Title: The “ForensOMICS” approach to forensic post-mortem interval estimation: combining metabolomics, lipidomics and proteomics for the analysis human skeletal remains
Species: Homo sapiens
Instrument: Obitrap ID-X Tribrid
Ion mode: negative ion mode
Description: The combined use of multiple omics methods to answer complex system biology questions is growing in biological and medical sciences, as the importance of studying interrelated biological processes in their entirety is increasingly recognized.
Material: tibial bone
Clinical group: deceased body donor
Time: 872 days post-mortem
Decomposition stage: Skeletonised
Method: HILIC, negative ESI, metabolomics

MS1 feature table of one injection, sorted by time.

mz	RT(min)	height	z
865.532	7.90	6.4e4	-
929.707	7.90	4.4e4	-
903.650	7.91	7.5e4	-
800.608	7.91	4.4e4	-
803.563	7.92	2.4e5	1
1126.704	7.92	6.9e4	-
826.611	7.92	5.2e4	-
1035.803	7.93	1.3e5	-
876.624	7.93	9.9e4	-
604.456	7.93	5.5e4	-
780.598	7.94	1.1e5	-
1047.681	7.95	6.4e4	1
840.622	7.95	4.9e4	-
1056.740	7.95	4.2e4	-
841.640	7.96	2.3e5	1
1036.807	7.96	8.9e4	-
1041.689	7.96	7.3e4	1
832.565	7.97	1.2e5	-
905.705	7.97	1.1e5	-
1103.709	7.97	5.1e4	-
1127.709	7.97	4.7e4	-
868.657	7.97	4.7e4	-
634.540	7.97	4.2e4	-
695.544	7.98	1.6e5	1
815.626	7.99	1.6e5	1
1124.726	7.99	1.5e5	-
858.580	7.99	1.4e5	1
832.634	7.99	5.5e4	-
654.537	7.99	5.3e4	-
1192.712	7.99	4.6e4	-
1023.773	7.99	4.4e4	-
709.560	8.01	2.2e5	1
769.544	8.01	9.3e4	1
653.534	8.01	5.8e4	-
586.495	8.01	4.3e4	-
1176.758	8.01	7.2e4	1
874.681	8.01	6.8e4	-
755.564	8.01	6.3e4	-
903.691	8.01	6.2e4	1
950.658	8.01	5.6e4	-
989.847	8.01	5.4e4	-
667.550	8.01	5.0e4	-
1010.680	8.01	4.3e4	-
652.511	8.02	1.9e5	1
951.709	8.02	1.9e5	1
722.563	8.02	1.7e5	-
688.390	8.02	1.3e5	-
783.560	8.02	1.0e5	1
623.534	8.02	9.6e4	1
1009.791	8.02	7.1e4	-
687.430	8.02	6.6e4	-
644.379	8.02	5.3e4	-
678.532	8.02	4.8e4	-
439.352	8.02	4.7e4	-
1073.816	8.02	4.5e4	-
613.514	8.02	4.4e4	-
698.500	8.03	2.4e5	1
840.611	8.03	9.5e4	-
1027.760	8.03	6.6e4	-
1181.935	8.03	5.2e4	-
804.567	8.04	1.1e5	-
816.609	8.05	2.7e5	1
679.549	8.05	1.1e5	1
1150.742	8.05	9.1e4	1
750.543	8.05	6.0e4	-
769.581	8.06	1.6e5	1
814.591	8.06	6.2e4	-
791.563	8.06	6.2e4	-
600.374	8.06	6.1e4	-
751.544	8.06	5.3e4	-
865.532	8.06	5.2e4	-
1035.712	8.06	4.8e4	-
809.648	8.07	7.3e4	1
494.359	8.08	1.9e5	-
986.754	8.08	1.7e5	1
934.665	8.08	1.6e5	-
445.258	8.08	1.3e5	-
689.392	8.08	9.0e4	-
1033.790	8.08	7.2e4	-
628.549	8.08	6.0e4	-
675.388	8.08	5.9e4	-
839.582	8.08	5.1e4	-
1018.684	8.08	5.0e4	-
869.605	8.08	4.6e4	-
829.579	8.09	1.8e5	1
700.526	8.09	9.8e4	1
880.617	8.09	6.8e4	-
693.566	8.09	4.6e4	-
380.271	8.09	4.5e4	-
633.341	8.09	4.4e4	-
944.726	8.10	1.5e5	-
862.675	8.11	2.7e5	1
929.682	8.11	1.9e5	1
797.602	8.11	1.7e5	-
1041.717	8.11	1.6e5	1
952.671	8.11	9.0e4	-
832.629	8.11	8.9e4	-
1195.949	8.11	7.7e4	1
1081.864	8.11	7.2e4	-
362.939	8.11	6.8e4	-
885.564	8.11	6.5e4	-
1025.688	8.11	5.9e4	-
861.679	8.11	5.7e4	-
880.551	8.11	5.0e4	-
977.727	8.12	2.0e5	-
1001.689	8.12	1.7e5	-
823.590	8.12	1.1e5	-
1008.696	8.12	1.1e5	-
785.570	8.12	9.9e4	-
1016.698	8.12	8.5e4	-
906.633	8.12	7.2e4	-
897.663	8.12	6.6e4	1
887.623	8.12	5.6e4	-
891.548	8.12	5.0e4	-
891.690	8.12	4.9e4	-
665.534	8.12	4.7e4	-
1039.703	8.12	4.2e4	-
903.652	8.13	1.7e5	1
1007.691	8.13	9.8e4	-
610.539	8.13	8.3e4	-
866.596	8.13	5.3e4	-
599.327	8.13	4.9e4	-
1075.680	8.13	4.8e4	-
812.592	8.14	1.6e5	-
975.675	8.14	1.5e5	1
893.630	8.14	7.2e4	-
1001.737	8.14	7.2e4	-
726.384	8.14	4.9e4	-
869.632	8.14	4.7e4	-
790.404	8.14	4.4e4	-
820.594	8.14	4.3e4	-
960.681	8.15	2.0e5	-
978.730	8.15	1.2e5	-
916.694	8.15	1.1e5	-
440.887	8.15	1.0e5	-
932.683	8.15	5.4e4	-
710.501	8.16	1.5e5	1
635.535	8.16	5.9e4	-
514.891	8.16	5.8e4	-
384.933	8.16	5.7e4	-
1026.692	8.16	5.5e4	-
868.619	8.16	5.1e4	-
853.639	8.16	4.9e4	-
905.562	8.16	4.8e4	-
773.591	8.16	4.8e4	-
1034.793	8.16	4.6e4	-
520.391	8.16	4.5e4	-
985.694	8.17	2.4e5	1
970.748	8.17	1.5e5	-
664.511	8.17	1.1e5	-
446.904	8.17	9.9e4	-
1071.731	8.17	9.3e4	-
808.633	8.17	7.7e4	-
1107.881	8.17	4.9e4	-
1018.688	8.17	4.6e4	-
855.615	8.18	9.6e4	1
918.711	8.18	5.2e4	-
477.342	8.18	5.0e4	-
1009.695	8.18	5.0e4	-
452.921	8.18	4.7e4	-
356.922	8.18	4.6e4	-
951.669	8.19	9.5e4	-
827.583	8.19	8.6e4	1
968.685	8.19	5.5e4	-
1027.704	8.20	2.0e5	1
378.917	8.20	1.8e5	-
957.694	8.20	1.5e5	1
864.658	8.20	1.3e5	-
861.606	8.20	1.0e5	-
1101.699	8.20	7.8e4	-
626.534	8.20	7.2e4	-
508.874	8.20	6.1e4	-
424.909	8.20	5.0e4	-
845.603	8.20	4.9e4	-
576.862	8.20	4.8e4	-
847.627	8.21	1.3e5	-
372.900	8.21	1.1e5	-
1053.720	8.21	7.8e4	-
584.524	8.22	2.5e5	1
769.581	8.22	1.9e5	1
783.561	8.22	1.4e5	1
865.594	8.22	7.2e4	-
611.543	8.22	5.2e4	-
754.549	8.22	4.9e4	-
891.614	8.22	4.5e4	-
1015.697	8.23	9.9e4	-
726.542	8.23	6.9e4	-
1014.712	8.24	2.0e5	-
874.575	8.24	1.9e5	1
915.652	8.24	1.5e5	1
890.673	8.24	1.1e5	-
868.651	8.24	9.9e4	-
609.344	8.24	8.8e4	1
1072.734	8.24	7.3e4	-
717.566	8.24	5.5e4	-
1080.720	8.24	5.2e4	-
759.521	8.24	4.2e4	-
875.622	8.25	2.7e5	1
901.639	8.25	2.2e5	-
563.339	8.25	1.4e5	1
